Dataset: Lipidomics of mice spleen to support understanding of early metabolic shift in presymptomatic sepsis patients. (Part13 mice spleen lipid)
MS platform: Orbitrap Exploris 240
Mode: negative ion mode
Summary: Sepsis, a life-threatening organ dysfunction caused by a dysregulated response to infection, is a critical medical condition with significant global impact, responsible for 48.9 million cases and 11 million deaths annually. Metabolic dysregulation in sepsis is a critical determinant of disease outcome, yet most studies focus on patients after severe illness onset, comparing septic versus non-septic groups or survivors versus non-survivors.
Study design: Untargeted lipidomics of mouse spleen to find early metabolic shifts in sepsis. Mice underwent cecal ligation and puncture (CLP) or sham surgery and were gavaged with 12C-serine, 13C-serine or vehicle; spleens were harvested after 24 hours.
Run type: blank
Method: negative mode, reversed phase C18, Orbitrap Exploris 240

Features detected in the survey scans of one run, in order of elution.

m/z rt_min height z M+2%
345.171 18.78 2.2e4 - -
626.548 18.78 2.1e4 - -
438.874 18.78 2.1e4 - -
320.875 18.79 3.0e4 - -
233.930 18.79 2.9e4 - -
397.226 18.79 2.1e4 - -
867.809 18.80 2.2e4 - -
521.913 18.80 2.1e4 - -
747.806 18.81 2.8e4 - -
487.305 18.81 2.5e4 - -
554.214 18.81 2.3e4 - -
208.936 18.81 2.3e4 - -
305.215 18.82 4.0e4 - -
633.821 18.82 3.2e4 - -
239.067 18.85 2.2e4 - -
628.795 18.86 3.1e4 - -
666.060 18.86 2.8e4 - -
455.863 18.86 2.4e4 - -
637.589 18.86 2.3e4 - -
586.810 18.87 2.5e4 - -
303.851 18.87 2.4e4 - -
420.841 18.87 2.4e4 - -
214.953 18.87 2.2e4 - -
587.827 18.87 2.2e4 - -
309.174 18.88 5.4e4 - -
517.112 18.89 2.5e4 - -
456.132 18.89 2.1e4 - -
495.849 18.90 2.5e4 - -
659.825 18.90 2.3e4 - -
598.517 18.91 2.5e4 - -
762.772 18.91 2.3e4 - -
716.842 18.91 2.2e4 - -
680.837 18.91 2.2e4 - -
493.112 18.91 2.2e4 - -
575.800 18.91 2.1e4 - -
252.927 18.92 2.4e4 - -
453.866 18.92 2.2e4 - -
554.890 18.93 2.2e4 - -
805.624 18.93 2.1e4 - -
264.934 18.94 2.9e4 - -
497.846 18.94 2.8e4 - -
301.863 18.94 2.7e4 - -
317.965 18.94 2.4e4 - -
248.922 18.95 2.6e4 - -
313.164 18.95 2.3e4 - -
424.177 18.97 2.8e4 - -
589.841 18.97 2.2e4 - -
634.889 18.97 2.2e4 - -
407.870 18.97 2.1e4 - -
518.824 18.97 2.1e4 - -
346.018 18.98 2.1e4 - -
528.852 18.98 2.1e4 - -
850.817 18.99 3.5e4 - -
506.861 18.99 2.2e4 - -
524.866 18.99 2.2e4 - -
437.891 18.99 2.1e4 - -
307.898 19.00 2.9e4 - -
486.903 19.00 2.7e4 - -
245.893 19.00 2.6e4 - -
427.862 19.00 2.2e4 - -
258.876 19.00 2.2e4 - -
384.862 19.01 3.3e4 - -
530.867 19.01 2.6e4 - -
487.306 19.01 2.1e4 - -
410.162 19.02 4.5e4 - -
293.178 19.03 4.8e4 - -
456.878 19.03 2.7e4 - -
513.168 19.03 2.1e4 - -
583.118 19.04 3.1e4 - -
440.889 19.04 2.4e4 - -
341.913 19.05 2.7e4 - -
248.969 19.05 2.4e4 - -
271.228 19.05 2.2e4 - -
779.824 19.05 2.2e4 - -
422.230 19.08 3.8e4 - -
308.907 19.08 2.7e4 - -
789.790 19.08 2.5e4 - -
433.128 19.09 3.1e4 - -
289.890 19.09 2.3e4 - -
352.853 19.09 2.1e4 - -
319.231 19.09 2.1e4 - -
866.792 19.10 2.6e4 - -
654.798 19.10 2.5e4 - -
337.205 19.10 2.5e4 - -
209.155 19.10 2.2e4 - -
242.176 19.11 2.2e4 - -
628.795 19.11 2.1e4 - -
747.806 19.11 2.1e4 - -
543.162 19.12 2.2e4 - -
390.880 19.13 3.1e4 - -
349.944 19.13 3.0e4 - -
408.887 19.13 2.6e4 - -
254.917 19.13 2.6e4 - -
515.132 19.13 2.4e4 - -
324.869 19.13 2.2e4 - -
380.159 19.14 2.4e4 - -
505.102 19.14 2.2e4 - -
345.171 19.14 2.1e4 - -
354.849 19.14 2.1e4 - -
354.911 19.15 2.6e4 - -
